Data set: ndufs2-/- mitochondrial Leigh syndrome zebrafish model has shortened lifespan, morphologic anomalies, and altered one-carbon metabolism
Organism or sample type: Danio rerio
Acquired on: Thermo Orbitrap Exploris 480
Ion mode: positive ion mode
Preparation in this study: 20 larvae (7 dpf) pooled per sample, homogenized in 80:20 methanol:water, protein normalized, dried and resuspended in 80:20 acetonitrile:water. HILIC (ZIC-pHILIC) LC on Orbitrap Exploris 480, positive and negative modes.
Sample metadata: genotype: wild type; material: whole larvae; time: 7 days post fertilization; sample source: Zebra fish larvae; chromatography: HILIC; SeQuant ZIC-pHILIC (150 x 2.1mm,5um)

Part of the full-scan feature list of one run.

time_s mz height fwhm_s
313 335.053 6.5e4 14
313 114.092 6.4e4 31
315 466.121 8.4e5 13
315 129.103 2.4e5 41
315 614.425 2.0e5 20
315 354.153 2.0e5 14
315 320.182 1.9e5 13
315 317.998 1.5e5 17
315 483.148 1.2e5 14
315 657.138 1.1e5 13
315 400.072 9.5e4 14
315 274.034 9.2e4 11
315 488.103 8.6e4 13
315 407.266 7.5e4 26
315 236.084 7.4e4 11
316 219.135 7.6e5 13
316 280.042 4.5e5 17
316 247.167 3.7e5 24
316 286.152 3.5e5 11
316 296.016 3.1e5 19
316 367.095 2.7e5 24
316 651.130 2.2e5 14
316 258.060 2.2e5 13
316 318.192 1.1e5 11
316 361.209 1.1e5 21
316 250.080 1.1e5 13
316 302.024 1.1e5 16
316 333.972 9.9e4 16
316 266.054 8.8e4 11
316 246.134 8.1e4 13
316 311.990 7.5e4 16
316 162.113 6.9e4 14
318 126.066 1.5e6 10
318 112.051 4.3e5 19
318 236.084 1.8e5 7
318 269.162 1.2e5 17
318 228.099 1.2e5 14
318 280.130 7.8e4 16
318 150.077 7.7e4 9
318 378.020 6.8e4 20
319 202.156 1.2e6 13
319 214.065 2.9e5 23
319 247.005 1.1e5 21
319 378.090 8.6e4 16
319 206.078 8.1e4 20
319 164.092 6.7e4 23
321 500.357 1.1e6 19
321 223.108 3.0e5 10
321 146.166 2.4e5 20
321 128.954 1.0e5 21
321 354.105 8.7e4 13
321 201.124 7.8e4 17
321 136.940 7.3e4 36
321 199.192 6.8e4 30
321 170.166 6.4e4 36
322 202.072 1.8e5 11
322 184.057 1.5e5 33
322 220.130 1.1e5 9
322 152.071 1.0e5 14
322 262.979 9.2e4 20
322 219.171 6.9e4 9
323 218.150 5.5e5 9
323 144.928 2.4e5 23
323 160.902 1.9e5 27
323 250.957 6.4e4 10
325 183.062 1.5e6 33
325 150.078 1.3e6 6
325 215.140 4.7e5 20
325 151.144 2.3e5 9
325 373.282 2.1e5 21
325 331.198 1.6e5 11
325 221.096 1.2e5 9
325 299.101 7.7e4 13
325 98.058 6.5e4 10
326 181.029 1.0e6 40
326 283.127 1.5e5 14
326 728.395 1.3e5 17
326 120.966 9.2e4 39
326 170.097 8.6e4 41
326 317.183 7.3e4 14
326 270.059 6.6e4 9
328 387.272 4.3e5 16
328 210.051 4.0e5 10
328 226.025 2.1e5 10
328 199.002 1.5e5 67
328 571.267 1.0e5 10
329 307.045 7.0e5 17
329 246.145 2.8e5 10
329 260.161 2.1e5 21
329 313.053 1.5e5 7
329 131.049 1.4e5 10
329 107.049 1.2e5 9
329 151.081 1.2e5 13
329 329.027 1.1e5 6
329 494.298 8.7e4 23
329 310.202 8.2e4 9
329 228.196 7.3e4 11
329 248.077 7.0e4 7
329 286.177 6.5e4 13
329 102.092 6.5e4 39
331 291.071 9.7e5 20
331 119.084 9.1e5 7
331 149.060 2.5e5 11
331 259.152 1.4e5 16
331 740.407 1.3e5 16
331 402.236 1.3e5 9
331 1072.591 1.1e5 7
331 891.459 8.1e4 13
331 133.080 8.1e4 40
332 179.005 9.8e5 11
332 262.166 8.1e5 17
332 103.054 3.1e5 10
332 702.381 1.8e5 11
332 190.087 1.1e5 13
333 189.124 6.6e5 9
333 408.150 2.1e5 11
333 107.967 1.2e5 24
333 576.130 1.2e5 9
335 269.089 1.5e6 14
335 177.137 3.6e5 24
335 244.078 1.6e5 7
335 214.091 1.6e5 57
335 94.045 1.4e5 11
335 391.238 1.1e5 19
335 660.854 7.0e4 23
336 451.220 3.5e5 16
336 226.776 2.7e5 10
336 115.070 1.7e5 34
336 246.182 1.3e5 16
336 282.081 1.2e5 13
336 222.072 1.2e5 16
336 336.109 1.2e5 9
336 167.093 9.9e4 11
336 106.050 9.0e4 11
336 87.055 7.8e4 37
338 88.076 1.5e6 9
338 352.245 5.0e5 7
338 491.306 5.0e5 10
338 226.106 4.1e5 13
338 236.163 3.5e5 7
338 320.131 3.2e5 9
338 216.055 3.0e5 14
338 376.143 2.9e5 14
338 684.204 2.8e5 30
338 317.156 2.0e5 9
338 358.100 2.0e5 7
338 329.175 2.0e5 7
338 138.049 1.8e5 16
338 677.235 1.5e5 7
338 794.314 1.5e5 6
338 576.284 1.5e5 9
338 544.182 1.3e5 7
338 218.088 1.2e5 16
338 846.294 1.2e5 19
338 213.100 1.1e5 10
338 718.861 9.7e4 21
338 640.328 9.1e4 21
338 245.048 8.7e4 13
338 276.156 8.4e4 17
338 166.098 7.6e4 20
338 344.229 7.4e4 13
338 269.212 7.1e4 26
339 200.077 5.4e5 11
339 329.183 3.5e5 10
339 475.179 3.4e5 9
339 287.208 3.3e5 19
339 459.205 2.8e5 9
339 158.097 2.7e5 19
339 437.210 2.5e5 9
339 241.104 2.4e5 14
339 560.156 2.1e5 7
339 342.126 1.6e5 13
339 85.029 1.5e5 13
339 242.079 1.5e5 10
339 661.261 1.2e5 7
339 149.024 1.2e5 86
341 233.150 8.8e5 13
341 176.142 4.3e5 9
341 202.108 2.6e5 11
341 184.097 2.1e5 10
341 294.214 2.1e5 10
341 381.162 1.8e5 7
341 347.193 1.6e5 17
341 258.145 1.2e5 16
341 155.082 7.9e4 13
341 173.129 6.9e4 11
341 100.076 6.6e4 30
342 177.135 3.1e5 31
342 171.077 2.4e5 10
342 951.499 2.3e5 16
342 197.001 1.7e5 6
342 174.076 1.5e5 16
343 146.118 5.4e5 13
343 1171.628 3.5e5 29
343 264.082 2.4e5 7
343 587.389 1.8e5 14
343 263.197 1.3e5 16
343 315.076 1.3e5 13
343 184.145 1.2e5 30
343 283.115 8.8e4 7
345 359.266 1.6e5 17
345 280.056 1.5e5 7
345 448.241 1.0e5 17
345 272.041 7.6e4 7
346 119.084 3.7e5 4
346 185.059 3.2e5 23
346 200.049 2.3e5 20
346 184.065 1.9e5 37
346 952.503 1.4e5 16
346 256.067 9.2e4 11
346 676.335 8.3e4 11
346 98.976 7.4e4 31
346 252.171 7.3e4 17
346 250.059 6.7e4 6
346 175.072 6.7e4 10
348 170.129 1.4e6 10
348 118.123 2.8e5 16
348 247.005 1.9e5 17
348 234.085 1.6e5 9
348 160.046 1.6e5 30
348 175.108 1.6e5 9
348 176.066 1.6e5 21
348 130.087 1.5e5 23
348 406.112 1.4e5 9
348 156.077 1.1e5 9
348 460.314 9.8e4 14
348 222.006 9.7e4 31
348 239.070 8.5e4 9
348 390.138 8.5e4 13
348 255.146 6.8e4 10
349 144.928 3.0e5 13
349 464.288 2.7e5 16
349 218.139 1.4e5 11
349 150.078 1.2e5 7
349 236.075 8.1e4 10
349 157.170 7.6e4 19
349 527.284 6.6e4 10
351 146.118 5.0e5 6
351 160.902 3.1e5 11
351 262.979 1.5e5 16
351 144.066 6.6e4 30
352 128.954 1.3e5 14
352 262.982 8.7e4 16
352 94.930 8.2e4 29
353 1171.126 2.4e5 33
353 84.081 1.5e5 29
353 159.113 1.4e5 16
353 187.108 1.0e5 23
353 265.057 8.3e4 6
353 465.291 7.0e4 11
353 332.165 6.8e4 17
355 181.029 1.5e6 10
355 174.124 1.4e6 11
355 162.076 8.3e5 11
355 248.150 6.2e5 11
355 604.350 5.3e5 19
355 142.035 4.5e5 53
355 1094.256 1.2e5 20
355 719.375 1.1e5 24
355 249.083 1.0e5 7
355 186.077 8.5e4 17
355 176.138 7.0e4 9
355 207.080 6.7e4 7
356 95.061 1.7e5 9
356 195.123 1.7e5 9
356 246.145 1.1e5 13
356 163.048 9.9e4 6
356 590.318 9.1e4 10
356 260.054 8.5e4 9
358 182.068 1.1e6 10
358 150.059 5.3e5 6
358 266.075 2.5e5 9
358 127.123 2.0e5 19
358 204.087 1.9e5 20
358 218.003 1.9e5 17
358 199.064 1.7e5 10
358 282.049 1.4e5 11
358 273.145 1.1e5 9
358 358.246 8.5e4 10
358 130.050 7.0e4 16
358 222.098 6.7e4 16
359 244.093 6.8e5 11
359 138.055 5.3e5 10
359 112.051 5.0e5 10
359 583.256 2.2e5 17
359 233.977 2.1e5 17
359 166.055 2.1e5 24
359 552.068 1.7e5 11
359 380.228 1.1e5 11
359 747.923 1.0e5 20
359 244.080 1.0e5 14
359 417.125 9.3e4 7
359 222.113 8.5e4 10
359 634.838 7.9e4 23
359 374.204 7.8e4 19
359 362.230 7.4e4 21
359 1054.577 7.3e4 17
359 291.052 7.2e4 14
361 227.969 3.5e5 14
361 369.053 1.9e5 13
361 291.118 1.6e5 10
361 395.143 1.3e5 10
361 593.218 1.3e5 9
361 407.080 1.1e5 13
362 341.063 8.0e5 13
362 133.032 7.7e5 4
362 628.185 6.3e5 10
362 347.071 5.8e5 10
362 363.045 4.2e5 11
362 175.036 3.4e5 13
362 643.162 2.8e5 7
362 385.098 2.3e5 9
362 385.027 2.0e5 13
362 356.147 1.9e5 10
362 560.121 1.9e5 11
362 194.103 1.7e5 10
362 476.126 1.6e5 7
362 401.075 1.6e5 9
362 302.147 1.2e5 10
362 401.001 1.2e5 9
362 529.166 1.0e5 6
362 304.104 1.0e5 7
362 702.211 9.4e4 9
362 253.119 9.2e4 9
362 940.020 8.7e4 14
362 498.108 8.3e4 9
362 751.374 7.7e4 19
362 416.288 7.3e4 13
362 684.367 6.9e4 9
362 514.094 6.7e4 9
362 606.370 6.7e4 11
364 146.118 1.0e6 13
364 326.092 5.9e5 11
364 162.113 5.7e5 7
364 153.041 5.3e5 10
364 129.103 3.6e5 19
364 326.086 2.2e5 9
364 534.097 1.9e5 10
364 146.060 1.6e5 13
364 159.092 1.4e5 11
364 197.024 1.2e5 13
364 501.341 1.2e5 17
364 215.066 1.1e5 11
364 87.044 9.7e4 31
364 151.057 9.6e4 10
364 126.055 8.8e4 23
364 144.081 8.1e4 7
364 195.012 8.0e4 6
364 572.378 7.9e4 16
364 520.090 7.7e4 9
364 536.094 7.2e4 6
365 245.161 1.3e6 6
365 550.071 4.2e5 11
365 234.048 2.7e5 16
365 576.095 2.6e5 10
365 250.025 2.0e5 17
365 325.076 1.3e5 4
365 747.421 1.2e5 21
365 487.325 1.1e5 16
365 474.128 1.1e5 7
365 199.192 9.8e4 19
365 936.477 9.3e4 22
365 221.093 9.2e4 9
365 558.058 8.8e4 9
365 736.382 8.3e4 17
365 252.058 8.3e4 14
365 211.106 8.2e4 16
365 229.967 8.0e4 9
365 117.102 7.2e4 27
365 423.083 7.1e4 10
365 330.061 6.5e4 10
366 219.117 7.3e5 10
366 104.053 7.1e5 10
366 790.378 6.0e5 16
366 206.101 5.0e5 14
366 206.150 3.3e5 11
366 191.010 2.6e5 14
366 146.027 2.2e5 9
366 321.214 1.7e5 11
366 152.063 1.6e5 7
366 232.049 1.5e5 11
366 136.022 1.5e5 36
366 249.951 1.2e5 16
366 323.078 1.1e5 6
366 249.062 9.8e4 14
366 812.360 9.6e4 14
366 778.342 8.5e4 13
366 714.277 8.2e4 16
366 705.361 7.9e4 10
366 265.036 7.8e4 11
366 912.496 7.2e4 9
366 201.124 7.0e4 23
366 207.160 7.0e4 26
366 496.110 6.8e4 9
366 313.144 6.5e4 29
368 146.118 1.2e6 7
368 242.091 2.3e5 10
368 111.092 1.9e5 31
368 265.178 1.2e5 26
368 175.108 1.2e5 10
